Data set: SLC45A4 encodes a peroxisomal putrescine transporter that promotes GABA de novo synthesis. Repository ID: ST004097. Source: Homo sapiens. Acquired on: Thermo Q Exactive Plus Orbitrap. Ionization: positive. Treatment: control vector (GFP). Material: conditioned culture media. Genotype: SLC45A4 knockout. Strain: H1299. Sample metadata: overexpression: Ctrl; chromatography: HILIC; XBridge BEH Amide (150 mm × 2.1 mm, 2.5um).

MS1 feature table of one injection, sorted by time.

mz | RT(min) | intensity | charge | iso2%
401.207 | 4.02 | 1.9e5 | 1 | -
574.912 | 4.02 | 1.8e5 | 1 | -
610.932 | 4.02 | 1.1e5 | 1 | -
533.885 | 4.02 | 8.9e4 | - | -
581.919 | 4.03 | 1.0e5 | - | -
335.181 | 4.03 | 8.7e4 | - | -
574.939 | 4.03 | 6.5e4 | - | -
593.905 | 4.03 | 6.5e4 | - | -
240.181 | 4.03 | 5.7e4 | - | -
668.822 | 4.03 | 4.6e4 | - | -
457.304 | 4.03 | 4.5e4 | - | -
584.898 | 4.03 | 4.3e4 | - | -
721.507 | 4.03 | 4.3e4 | - | -
342.239 | 4.04 | 5.8e4 | - | -
89.048 | 4.04 | 4.9e4 | - | -
134.106 | 4.04 | 6.1e4 | - | -
133.099 | 4.04 | 4.2e4 | - | -
177.038 | 4.08 | 4.7e4 | - | -
504.338 | 4.09 | 4.3e4 | - | -
565.892 | 4.10 | 4.5e4 | - | -
492.317 | 4.11 | 6.8e4 | - | -
593.904 | 4.11 | 6.0e4 | - | -
586.964 | 4.11 | 4.6e4 | - | -
121.125 | 4.12 | 5.1e4 | - | -
242.100 | 4.13 | 5.8e4 | - | -
415.278 | 4.13 | 4.4e4 | - | -
420.270 | 4.14 | 5.8e4 | - | -
581.898 | 4.17 | 6.0e4 | - | -
610.932 | 4.17 | 5.7e4 | - | -
580.910 | 4.17 | 4.6e4 | - | -
250.165 | 4.17 | 4.5e4 | - | -
581.918 | 4.18 | 5.1e4 | - | -
172.133 | 4.19 | 4.2e4 | - | -
369.223 | 4.20 | 5.0e4 | - | -
276.003 | 4.23 | 6.2e4 | - | -
535.884 | 4.24 | 1.8e5 | - | -
553.913 | 4.24 | 1.1e5 | - | -
610.932 | 4.24 | 7.6e4 | - | -
595.933 | 4.24 | 6.6e4 | - | -
388.212 | 4.24 | 5.5e4 | - | -
556.909 | 4.24 | 1.5e5 | - | -
576.911 | 4.24 | 1.3e5 | - | -
643.929 | 4.24 | 9.6e4 | - | -
581.897 | 4.24 | 7.1e4 | - | -
521.868 | 4.24 | 4.6e4 | - | -
579.908 | 4.25 | 1.6e5 | 1 | -
569.881 | 4.25 | 1.6e5 | - | -
166.098 | 4.25 | 7.8e4 | - | -
581.917 | 4.25 | 7.3e4 | - | -
496.304 | 4.25 | 6.7e4 | - | -
562.895 | 4.25 | 6.3e4 | - | -
291.253 | 4.25 | 5.5e4 | - | -
567.941 | 4.25 | 4.7e4 | - | -
400.254 | 4.25 | 4.6e4 | - | -
318.264 | 4.25 | 4.4e4 | - | -
574.912 | 4.25 | 9.1e4 | - | -
446.260 | 4.25 | 5.0e4 | - | -
584.861 | 4.25 | 4.5e4 | - | -
139.087 | 4.25 | 4.3e4 | - | -
538.896 | 4.26 | 1.5e5 | - | -
353.117 | 4.26 | 1.5e5 | - | -
584.896 | 4.26 | 7.3e4 | - | -
550.914 | 4.26 | 6.6e4 | - | -
629.913 | 4.26 | 5.9e4 | - | -
267.196 | 4.26 | 5.4e4 | - | -
512.859 | 4.26 | 4.7e4 | - | -
509.847 | 4.26 | 4.5e4 | - | -
555.865 | 4.26 | 4.2e4 | - | -
460.312 | 4.26 | 4.2e4 | - | -
100.051 | 4.26 | 7.7e4 | - | -
402.234 | 4.27 | 8.6e4 | - | -
393.265 | 4.27 | 6.0e4 | - | -
175.097 | 4.27 | 5.0e4 | - | -
338.108 | 4.28 | 1.1e5 | - | -
385.210 | 4.28 | 1.1e5 | - | -
148.114 | 4.28 | 7.2e4 | - | -
366.140 | 4.28 | 1.3e5 | - | -
385.278 | 4.28 | 5.5e4 | - | -
209.139 | 4.29 | 4.3e4 | - | -
99.056 | 4.29 | 7.8e4 | - | -
239.089 | 4.30 | 1.3e5 | - | -
182.139 | 4.30 | 4.9e4 | - | -
128.954 | 4.30 | 7.4e4 | - | -
104.142 | 4.30 | 6.5e4 | - | -
241.148 | 4.30 | 4.4e4 | - | -
100.087 | 4.31 | 8.5e4 | - | -
300.114 | 4.31 | 6.0e4 | - | -
181.134 | 4.32 | 5.3e4 | - | -
265.177 | 4.32 | 1.2e5 | - | -
192.123 | 4.32 | 7.9e4 | - | -
247.154 | 4.34 | 5.0e4 | - | -
543.901 | 4.35 | 1.8e5 | - | -
588.959 | 4.35 | 6.6e4 | - | -
584.896 | 4.35 | 6.0e4 | - | -
610.932 | 4.35 | 5.4e4 | - | -
107.071 | 4.35 | 5.3e4 | - | -
553.913 | 4.35 | 5.3e4 | - | -
570.939 | 4.35 | 4.8e4 | - | -
183.161 | 4.35 | 4.6e4 | - | -
598.912 | 4.35 | 4.4e4 | - | -
88.040 | 4.36 | 5.3e4 | - | -
606.872 | 4.37 | 5.3e4 | - | -
172.058 | 4.37 | 1.0e5 | - | -
141.066 | 4.37 | 6.5e4 | - | -
90.092 | 4.38 | 1.6e5 | - | -
206.139 | 4.38 | 1.1e5 | - | -
266.175 | 4.38 | 4.9e4 | - | -
574.913 | 4.39 | 7.1e4 | - | -
267.180 | 4.39 | 4.8e4 | - | -
586.907 | 4.39 | 2.0e5 | - | -
569.881 | 4.39 | 1.7e5 | - | -
550.875 | 4.39 | 8.9e4 | - | -
591.938 | 4.39 | 7.2e4 | - | -
581.897 | 4.39 | 6.6e4 | - | -
572.893 | 4.39 | 6.4e4 | - | -
512.859 | 4.39 | 5.7e4 | - | -
555.866 | 4.39 | 5.2e4 | - | -
565.892 | 4.39 | 4.9e4 | - | -
529.886 | 4.39 | 4.8e4 | - | -
127.062 | 4.39 | 4.5e4 | - | -
524.881 | 4.39 | 4.4e4 | - | -
157.084 | 4.39 | 4.4e4 | - | -
509.847 | 4.40 | 6.2e4 | - | -
598.927 | 4.40 | 5.4e4 | - | -
179.128 | 4.40 | 4.8e4 | - | -
101.071 | 4.41 | 2.1e5 | - | -
221.140 | 4.41 | 1.0e5 | - | -
247.227 | 4.41 | 4.8e4 | - | -
210.185 | 4.41 | 4.7e4 | - | -
196.155 | 4.41 | 4.2e4 | - | -
204.102 | 4.42 | 4.9e4 | - | -
324.275 | 4.42 | 4.9e4 | - | -
197.122 | 4.42 | 4.4e4 | - | -
393.298 | 4.43 | 1.4e5 | 1 | -
192.138 | 4.43 | 6.6e4 | - | -
393.265 | 4.43 | 6.0e4 | - | -
406.280 | 4.43 | 2.0e5 | - | -
106.087 | 4.43 | 1.6e5 | - | -
399.178 | 4.43 | 1.3e5 | - | -
111.067 | 4.43 | 7.5e4 | - | -
322.186 | 4.43 | 6.2e4 | - | -
121.040 | 4.43 | 5.5e4 | - | -
207.159 | 4.44 | 1.0e5 | - | -
226.144 | 4.44 | 7.8e4 | - | -
157.170 | 4.44 | 5.6e4 | - | -
415.278 | 4.44 | 5.0e4 | - | -
158.191 | 4.44 | 5.0e4 | - | -
474.249 | 4.44 | 4.7e4 | - | -
235.154 | 4.44 | 7.9e4 | - | -
177.112 | 4.44 | 4.5e4 | - | -
151.123 | 4.44 | 4.3e4 | - | -
392.265 | 4.45 | 8.9e4 | - | -
407.284 | 4.45 | 4.6e4 | - | -
73.029 | 4.45 | 4.5e4 | - | -
93.022 | 4.45 | 6.4e4 | - | -
198.149 | 4.45 | 5.3e4 | - | -
207.124 | 4.45 | 5.2e4 | - | -
168.138 | 4.45 | 4.8e4 | - | -
256.264 | 4.45 | 4.8e4 | - | -
492.317 | 4.46 | 2.3e5 | 1 | -
358.207 | 4.46 | 1.4e5 | - | -
120.102 | 4.46 | 5.4e4 | - | -
306.264 | 4.46 | 5.3e4 | - | -
240.152 | 4.46 | 4.8e4 | - | -
332.183 | 4.46 | 4.5e4 | - | -
219.134 | 4.47 | 1.7e5 | - | -
200.201 | 4.47 | 6.0e4 | - | -
252.181 | 4.47 | 5.9e4 | - | -
191.128 | 4.47 | 4.8e4 | - | -
146.081 | 4.47 | 4.7e4 | - | -
441.298 | 4.47 | 4.7e4 | - | -
103.087 | 4.47 | 1.1e5 | - | -
284.186 | 4.47 | 8.6e4 | - | -
152.203 | 4.47 | 6.4e4 | - | -
152.071 | 4.47 | 6.4e4 | - | -
115.076 | 4.47 | 5.6e4 | - | -
257.100 | 4.48 | 2.3e5 | - | -
219.110 | 4.48 | 1.1e5 | - | -
130.061 | 4.48 | 5.9e4 | - | -
267.172 | 4.48 | 4.9e4 | - | -
240.131 | 4.48 | 4.7e4 | - | -
156.139 | 4.48 | 1.7e5 | - | -
84.056 | 4.48 | 7.4e4 | - | -
86.061 | 4.48 | 6.9e4 | - | -
195.149 | 4.48 | 5.5e4 | - | -
146.165 | 4.49 | 1.8e5 | - | -
234.170 | 4.49 | 6.1e4 | - | -
183.077 | 4.49 | 5.3e4 | - | -
238.165 | 4.49 | 5.2e4 | - | -
256.155 | 4.49 | 4.9e4 | - | -
155.076 | 4.49 | 4.3e4 | - | -
378.129 | 4.49 | 4.3e4 | - | -
177.038 | 4.49 | 6.5e4 | - | -
184.986 | 4.49 | 6.4e4 | - | -
156.102 | 4.49 | 6.1e4 | - | -
198.186 | 4.49 | 5.9e4 | - | -
112.113 | 4.49 | 5.0e4 | - | -
174.113 | 4.49 | 4.9e4 | - | -
278.212 | 4.49 | 4.6e4 | - | -
167.013 | 4.50 | 1.2e5 | - | -
248.043 | 4.50 | 5.5e4 | - | -
186.113 | 4.50 | 5.4e4 | - | -
243.065 | 4.50 | 5.0e4 | - | -
74.061 | 4.50 | 4.7e4 | - | -
209.165 | 4.50 | 4.6e4 | - | -
295.159 | 4.50 | 4.4e4 | - | -
372.223 | 4.51 | 9.5e4 | - | -
135.003 | 4.51 | 9.2e4 | - | -
101.060 | 4.51 | 6.8e4 | - | -
117.066 | 4.51 | 5.9e4 | - | -
126.067 | 4.51 | 5.7e4 | - | -
185.129 | 4.51 | 5.6e4 | - | -
315.123 | 4.51 | 2.3e5 | - | -
526.875 | 4.51 | 2.3e5 | - | -
543.902 | 4.51 | 1.7e5 | - | -
234.134 | 4.51 | 1.2e5 | - | -
244.191 | 4.51 | 1.0e5 | - | -
245.095 | 4.51 | 8.5e4 | - | -
550.875 | 4.51 | 7.6e4 | - | -
133.099 | 4.51 | 7.5e4 | - | -
164.079 | 4.51 | 7.4e4 | - | -
264.254 | 4.51 | 7.2e4 | - | -
228.196 | 4.51 | 6.3e4 | - | -
185.081 | 4.51 | 6.2e4 | - | -
680.480 | 4.51 | 6.1e4 | - | -
202.144 | 4.51 | 5.5e4 | - | -
183.102 | 4.51 | 5.5e4 | - | -
400.254 | 4.51 | 5.4e4 | - | -
184.133 | 4.51 | 5.4e4 | - | -
363.228 | 4.51 | 5.4e4 | - | -
167.107 | 4.51 | 5.3e4 | - | -
113.035 | 4.51 | 5.0e4 | - | -
219.175 | 4.51 | 4.7e4 | - | -
324.202 | 4.51 | 4.5e4 | - | -
123.081 | 4.51 | 4.5e4 | - | -
523.863 | 4.52 | 1.9e5 | - | -
538.897 | 4.52 | 1.5e5 | - | -
558.920 | 4.52 | 1.5e5 | - | -
148.097 | 4.52 | 1.4e5 | - | -
200.128 | 4.52 | 1.3e5 | - | -
173.129 | 4.52 | 1.2e5 | - | -
569.881 | 4.52 | 8.6e4 | - | -
235.118 | 4.52 | 7.8e4 | - | -
271.159 | 4.52 | 6.5e4 | - | -
174.149 | 4.52 | 6.1e4 | - | -
244.998 | 4.52 | 6.1e4 | - | -
188.128 | 4.52 | 5.8e4 | - | -
179.118 | 4.52 | 5.7e4 | - | -
323.197 | 4.52 | 5.2e4 | - | -
488.395 | 4.52 | 5.1e4 | - | -
175.108 | 4.52 | 5.0e4 | - | -
253.191 | 4.52 | 5.0e4 | - | -
119.086 | 4.52 | 4.6e4 | - | -
213.160 | 4.52 | 4.5e4 | - | -
296.171 | 4.52 | 4.5e4 | - | -
437.291 | 4.52 | 4.4e4 | - | -
141.102 | 4.52 | 4.3e4 | - | -
252.171 | 4.52 | 6.7e4 | - | -
209.129 | 4.52 | 5.7e4 | - | -
237.144 | 4.54 | 1.0e5 | - | -
230.175 | 4.54 | 5.3e4 | - | -
172.097 | 4.54 | 4.7e4 | - | -
301.213 | 4.55 | 6.5e4 | - | -
209.139 | 4.55 | 4.6e4 | - | -
172.133 | 4.55 | 4.4e4 | - | -
169.127 | 4.55 | 5.8e4 | - | -
120.056 | 4.55 | 4.9e4 | - | -
129.019 | 4.55 | 4.5e4 | - | -
153.077 | 4.55 | 4.2e4 | - | -
541.892 | 4.56 | 1.6e5 | - | -
337.112 | 4.56 | 1.1e5 | - | -
158.118 | 4.56 | 7.2e4 | - | -
161.081 | 4.56 | 4.2e4 | - | -
605.867 | 4.57 | 4.7e4 | - | -
244.227 | 4.57 | 4.4e4 | - | -
576.911 | 4.58 | 2.1e5 | - | -
600.923 | 4.58 | 2.0e5 | - | -
583.896 | 4.58 | 1.9e5 | - | -
588.959 | 4.58 | 1.6e5 | - | -
553.913 | 4.58 | 1.5e5 | - | -
591.938 | 4.58 | 1.4e5 | - | -
595.935 | 4.58 | 1.4e5 | - | -
574.912 | 4.58 | 1.1e5 | - | -
581.919 | 4.58 | 9.9e4 | - | -
550.914 | 4.58 | 8.5e4 | - | -
610.932 | 4.58 | 8.5e4 | - | -
615.942 | 4.58 | 7.5e4 | - | -
567.941 | 4.58 | 6.5e4 | - | -
539.882 | 4.58 | 6.3e4 | - | -
612.942 | 4.58 | 5.7e4 | - | -
222.149 | 4.58 | 5.3e4 | - | -
478.860 | 4.58 | 4.7e4 | - | -
619.882 | 4.58 | 4.4e4 | - | -
268.212 | 4.58 | 4.4e4 | - | -
289.101 | 4.58 | 4.5e4 | - | -
598.911 | 4.58 | 4.4e4 | - | -
262.113 | 4.58 | 4.3e4 | - | -
357.088 | 4.59 | 2.0e5 | 1 | -
178.108 | 4.59 | 4.8e4 | - | -
672.410 | 4.60 | 4.3e4 | - | -
160.097 | 4.60 | 4.3e4 | - | -
379.070 | 4.61 | 5.9e4 | - | -
591.938 | 4.65 | 2.3e5 | - | -
574.912 | 4.65 | 2.0e5 | 1 | -
610.931 | 4.65 | 6.8e4 | - | -
556.910 | 4.65 | 2.2e5 | - | -
573.936 | 4.65 | 1.8e5 | - | -
600.923 | 4.65 | 1.7e5 | - | -
595.936 | 4.65 | 1.6e5 | - | -
595.914 | 4.65 | 5.8e4 | - | -
657.945 | 4.65 | 5.6e4 | - | -
573.912 | 4.65 | 5.4e4 | - | -
593.939 | 4.65 | 5.1e4 | - | -
611.945 | 4.65 | 4.3e4 | - | -
672.409 | 4.65 | 4.3e4 | - | -
612.942 | 4.66 | 8.3e4 | - | -
536.885 | 4.66 | 4.4e4 | - | -
128.954 | 4.67 | 4.4e4 | - | -
574.912 | 4.71 | 2.1e5 | 1 | -
533.885 | 4.71 | 7.1e4 | - | -
567.941 | 4.71 | 6.4e4 | - | -
588.959 | 4.71 | 1.6e5 | - | -
550.914 | 4.71 | 1.2e5 | - | -
610.932 | 4.71 | 9.0e4 | - | -
615.941 | 4.71 | 8.7e4 | - | -
580.910 | 4.71 | 6.2e4 | - | -
611.944 | 4.71 | 5.8e4 | - | -
495.869 | 4.71 | 4.3e4 | - | -
256.014 | 4.72 | 5.0e4 | - | -
478.860 | 4.72 | 4.9e4 | - | -
496.305 | 4.72 | 4.7e4 | - | -
201.976 | 4.73 | 7.4e4 | - | -
243.003 | 4.73 | 4.4e4 | - | -
226.129 | 4.74 | 1.6e5 | - | -
242.100 | 4.74 | 8.5e4 | - | -
148.043 | 4.74 | 6.3e4 | - | -
397.081 | 4.74 | 4.4e4 | - | -
220.118 | 4.75 | 1.4e5 | - | -
104.053 | 4.75 | 1.0e5 | - | -
134.118 | 4.76 | 7.4e4 | - | -
307.111 | 4.78 | 7.5e4 | - | -
574.912 | 4.78 | 2.0e5 | 1 | -
102.038 | 4.78 | 8.6e4 | - | -
533.884 | 4.78 | 7.4e4 | - | -
610.931 | 4.78 | 6.7e4 | - | -
611.944 | 4.79 | 6.1e4 | - | -
567.941 | 4.79 | 5.0e4 | - | -
580.910 | 4.79 | 4.3e4 | - | -
309.127 | 4.80 | 4.7e4 | - | -
187.058 | 4.81 | 9.0e4 | - | -
227.992 | 4.83 | 1.5e5 | - | -
144.102 | 4.83 | 1.3e5 | - | -
610.932 | 4.84 | 6.9e4 | - | -
229.987 | 4.85 | 6.2e4 | - | -
401.207 | 4.88 | 1.6e5 | 1 | -
133.983 | 4.88 | 1.6e5 | - | -
482.406 | 4.89 | 5.2e4 | - | -
140.068 | 4.90 | 4.6e4 | - | -
408.369 | 4.91 | 4.5e4 | - | -
119.086 | 4.91 | 4.4e4 | - | -
591.938 | 4.91 | 1.2e5 | - | -
574.912 | 4.91 | 1.1e5 | - | -
610.932 | 4.91 | 8.2e4 | - | -
550.913 | 4.91 | 5.8e4 | - | -
588.959 | 4.91 | 4.8e4 | - | -
301.056 | 4.93 | 4.3e4 | - | -
680.480 | 4.96 | 4.7e4 | - | -
249.050 | 4.97 | 1.7e5 | - | -
199.073 | 4.98 | 4.4e4 | - | -
591.938 | 4.98 | 6.4e4 | - | -
610.932 | 4.98 | 4.9e4 | - | -
574.912 | 4.99 | 5.3e4 | - | -
557.917 | 4.99 | 4.6e4 | - | -
588.959 | 4.99 | 4.3e4 | - | -
279.074 | 5.01 | 4.9e4 | - | -
128.954 | 5.03 | 4.6e4 | - | -
574.912 | 5.04 | 5.4e4 | - | -
591.938 | 5.04 | 5.3e4 | - | -
206.078 | 5.04 | 4.5e4 | - | -
610.932 | 5.05 | 5.2e4 | - | -
595.935 | 5.05 | 4.7e4 | - | -
265.177 | 5.11 | 1.3e5 | - | -
232.023 | 5.11 | 7.1e4 | - | -
595.935 | 5.12 | 6.2e4 | - | -
612.942 | 5.12 | 4.6e4 | - | -
256.014 | 5.12 | 4.3e4 | - | -
614.939 | 5.12 | 2.0e5 | 1 | -
535.884 | 5.12 | 1.6e5 | - | -
591.938 | 5.12 | 1.4e5 | - | -
576.911 | 5.12 | 1.3e5 | - | -
574.912 | 5.12 | 1.2e5 | - | -
610.932 | 5.12 | 9.9e4 | - | -
540.890 | 5.12 | 8.3e4 | - | -
550.914 | 5.12 | 7.1e4 | - | -
557.917 | 5.12 | 6.7e4 | - | -
588.959 | 5.12 | 6.1e4 | - | -
284.331 | 5.12 | 4.2e4 | - | -
228.196 | 5.14 | 6.7e4 | - | -
247.034 | 5.15 | 1.1e5 | - | -
270.074 | 5.15 | 5.3e4 | - | -
